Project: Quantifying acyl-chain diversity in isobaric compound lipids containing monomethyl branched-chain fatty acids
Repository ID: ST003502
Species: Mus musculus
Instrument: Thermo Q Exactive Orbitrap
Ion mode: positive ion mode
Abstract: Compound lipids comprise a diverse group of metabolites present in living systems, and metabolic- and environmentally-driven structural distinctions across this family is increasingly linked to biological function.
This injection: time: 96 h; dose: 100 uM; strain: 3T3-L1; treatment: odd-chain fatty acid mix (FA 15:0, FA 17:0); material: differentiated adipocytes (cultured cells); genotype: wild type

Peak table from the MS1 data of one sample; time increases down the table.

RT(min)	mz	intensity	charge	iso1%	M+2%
2.74	1003.693	9.0e5	2	94	-
2.74	749.025	8.7e5	-	-	-
2.74	675.977	8.7e5	2	101	-
2.74	1025.706	8.5e5	2	98	-
2.74	553.724	8.4e5	3	74	-
2.74	845.587	7.2e5	3	88	-
2.74	1077.242	6.7e5	-	-	-
2.74	860.593	6.7e5	-	-	-
2.74	624.189	6.6e5	-	-	-
2.74	522.374	6.0e5	-	-	-
2.74	573.910	6.0e5	-	-	-
2.74	664.464	5.8e5	-	-	-
2.74	623.937	5.7e5	-	-	-
2.74	1054.727	5.6e5	2	127	-
2.74	251.185	5.2e5	-	-	-
2.74	572.903	5.2e5	-	-	-
2.74	562.148	5.0e5	-	-	-
2.74	241.140	5.0e5	-	-	-
2.74	353.253	4.7e5	-	-	-
2.74	572.400	4.3e5	-	-	-
2.76	777.543	2.8e6	-	-	-
2.76	709.162	2.3e6	3	114	-
2.76	694.487	2.1e6	3	107	-
2.76	641.117	2.0e6	3	108	-
2.76	626.442	1.9e6	3	114	-
2.76	607.094	1.8e6	3	95	-
2.76	726.509	1.4e6	2	64	-
2.76	624.441	1.4e6	2	49	-
2.76	799.557	1.3e6	2	97	-
2.76	778.045	1.3e6	-	-	-
2.76	653.462	1.1e6	-	-	-
2.76	981.680	9.8e5	2	111	-
2.76	539.049	8.9e5	3	84	-
2.76	472.347	8.0e5	-	-	-
2.76	796.555	7.7e5	3	127	-
2.76	1032.713	7.3e5	2	77	-
2.76	602.931	6.2e5	-	-	-
2.77	660.467	2.7e6	3	77	-
2.77	645.789	2.2e6	3	100	-
2.77	329.193	2.1e6	-	-	-
2.77	806.563	2.0e6	2	77	-
2.77	679.812	2.0e6	3	113	-
2.77	879.611	1.8e6	2	89	-
2.77	713.834	1.7e6	3	119	-
2.77	828.578	1.6e6	2	86	-
2.77	755.530	1.5e6	2	82	-
2.77	728.509	1.4e6	3	132	-
2.77	592.419	1.4e6	3	110	-
2.77	908.632	1.3e6	2	102	-
2.77	577.744	1.3e6	3	96	-
2.77	930.646	1.3e6	2	92	-
2.77	704.998	1.2e6	-	-	-
2.77	762.866	1.2e6	-	-	-
2.77	558.397	1.2e6	3	75	-
2.77	747.857	1.2e6	3	120	-
2.77	309.226	8.5e5	-	-	-
2.77	253.140	8.1e5	-	-	-
2.77	811.230	7.8e5	3	109	-
2.77	816.236	7.2e5	-	-	-
2.77	207.099	7.0e5	-	-	-
2.77	781.879	6.8e5	3	148	-
2.77	602.175	6.2e5	-	-	-
2.77	1083.747	5.7e5	2	91	-
2.77	830.578	5.4e5	3	120	-
2.77	1061.735	5.4e5	2	99	-
2.77	413.211	5.3e5	-	-	-
2.77	1106.262	4.5e5	-	-	-
2.77	389.250	3.8e5	-	-	-
2.78	665.136	2.0e6	3	97	-
2.78	611.766	1.7e6	3	101	-
2.78	857.599	1.5e6	2	103	-
2.78	543.721	9.9e5	3	78	-
2.78	391.229	9.0e5	-	-	-
2.78	1010.701	5.9e5	2	135	-
2.78	524.321	4.4e5	-	-	-
2.78	510.033	3.5e5	-	-	-
2.80	886.620	1.3e6	2	96	-
2.80	959.666	1.1e6	2	110	-
2.80	419.261	1.0e6	-	-	-
2.80	226.180	9.8e5	-	-	-
2.80	580.416	7.8e5	2	56	-
2.80	370.279	5.7e5	-	-	-
2.80	1039.721	4.6e5	2	126	-
2.81	442.337	3.0e6	1	20	-
2.81	733.517	2.7e6	2	48	-
2.81	373.219	2.6e6	-	-	-
2.81	762.536	2.0e6	2	65	-
2.81	835.585	2.0e6	2	66	-
2.81	631.113	1.9e6	3	149	-
2.81	699.159	1.8e6	3	85	-
2.81	784.552	1.7e6	2	88	-
2.81	616.440	1.6e6	3	92	-
2.81	684.483	1.6e6	3	98	-
2.81	682.484	1.4e6	2	69	-
2.81	864.606	1.3e6	2	100	-
2.81	384.295	1.3e6	-	-	-
2.81	937.654	1.2e6	2	79	-
2.81	529.381	1.2e6	1	52	-
2.81	582.416	1.1e6	3	107	-
2.81	563.068	1.1e6	3	103	-
2.81	733.182	1.1e6	-	-	-
2.81	367.268	1.1e6	-	-	-
2.81	718.841	1.0e6	-	-	-
2.81	653.964	8.4e5	-	-	-
2.81	966.675	8.0e5	2	94	-
2.81	988.687	7.7e5	2	98	-
2.81	428.321	7.6e5	-	-	-
2.81	529.046	7.5e5	-	-	-
2.81	425.310	7.4e5	-	-	-
2.81	767.204	6.8e5	3	124	-
2.81	631.951	6.3e5	2	111	-
2.81	752.529	5.8e5	3	133	-
2.81	405.245	5.7e5	-	-	-
2.81	801.227	5.3e5	-	-	-
2.81	786.552	5.2e5	3	106	-
2.81	1017.709	4.8e5	2	121	-
2.81	311.182	3.6e5	-	-	-
2.81	529.883	3.4e5	-	-	-
2.81	440.321	3.4e5	-	-	-
2.81	447.292	3.3e5	-	-	-
2.83	711.505	1.7e6	2	78	-
2.83	813.573	1.6e6	2	88	-
2.83	650.461	1.5e6	3	97	-
2.83	597.091	1.4e6	3	111	-
2.83	387.234	1.3e6	1	19	-
2.83	601.763	1.2e6	3	94	-
2.83	915.641	1.2e6	2	84	-
2.83	893.627	1.1e6	2	92	-
2.83	548.393	1.0e6	3	75	-
2.83	703.830	9.9e5	3	96	-
2.83	660.972	8.4e5	-	-	-
2.83	297.166	6.4e5	-	-	-
2.83	299.182	5.5e5	-	-	-
2.83	995.696	4.9e5	2	87	-
2.83	771.876	3.3e5	3	132	-
2.83	528.375	3.3e5	-	-	-
2.83	478.348	3.0e5	-	-	-
2.83	255.156	3.0e5	-	-	-
2.84	791.559	1.8e6	2	66	-
2.84	718.510	1.6e6	2	67	-
2.84	635.786	1.3e6	3	91	-
2.84	842.593	1.1e6	2	107	-
2.84	737.854	5.7e5	3	118	-
2.84	357.224	4.2e5	-	-	-
2.84	742.525	2.9e5	-	-	-
2.86	293.108	1.3e6	1	25	-
2.86	669.808	1.1e6	3	97	-
2.86	567.740	9.0e5	3	97	-
2.86	343.208	8.9e5	-	-	-
2.86	406.352	6.8e5	-	-	-
2.86	944.662	6.7e5	2	101	-
2.86	374.223	4.2e5	-	-	-
2.86	323.242	4.1e5	-	-	-
2.86	352.182	4.0e5	-	-	-
2.86	433.276	3.8e5	-	-	-
2.86	558.904	3.4e5	-	-	-
2.86	1047.232	3.2e5	-	-	-
2.86	866.111	2.9e5	-	-	-
2.87	689.491	2.3e6	2	50	-
2.87	587.423	1.9e6	1	27	-
2.87	740.526	1.5e6	2	79	-
2.87	769.547	1.3e6	-	-	-
2.87	820.580	1.3e6	2	78	-
2.87	638.457	1.0e6	2	78	-
2.87	432.238	1.0e6	1	36	-
2.87	587.087	9.9e5	-	-	-
2.87	387.180	9.7e5	-	-	-
2.87	553.065	8.5e5	3	85	-
2.87	609.435	8.4e5	2	64	-
2.87	655.133	8.4e5	3	122	-
2.87	486.363	7.6e5	-	-	-
2.87	689.155	7.1e5	-	-	-
2.87	723.178	5.7e5	3	100	-
2.87	483.352	5.6e5	-	-	-
2.87	514.375	4.5e5	3	78	-
2.87	587.756	4.1e5	-	-	-
2.87	470.332	4.1e5	-	-	-
2.87	340.269	4.1e5	-	-	-
2.87	401.250	3.4e5	-	-	-
2.87	1054.741	2.9e5	-	-	-
2.89	667.479	1.1e6	2	84	-
2.89	621.110	8.7e5	3	111	-
2.89	606.435	6.7e5	3	95	-
2.89	922.648	6.6e5	2	98	-
2.89	228.196	6.6e5	-	-	-
2.89	533.718	6.4e5	3	84	-
2.89	485.355	4.9e5	-	-	-
2.89	536.390	4.8e5	-	-	-
2.89	973.682	3.7e5	2	107	-
2.89	708.503	3.7e5	3	127	-
2.89	742.860	3.5e5	-	-	-
2.89	259.124	2.8e5	-	-	-
2.90	871.615	8.0e5	2	104	-
2.90	587.926	5.0e5	-	-	-
2.90	694.162	3.8e5	-	-	-
2.90	507.368	3.6e5	2	56	-
2.90	279.216	3.3e5	-	-	-
2.91	558.421	3.0e6	1	32	-
2.91	362.326	1.5e6	1	23	-
2.91	770.048	9.4e5	1	18	-
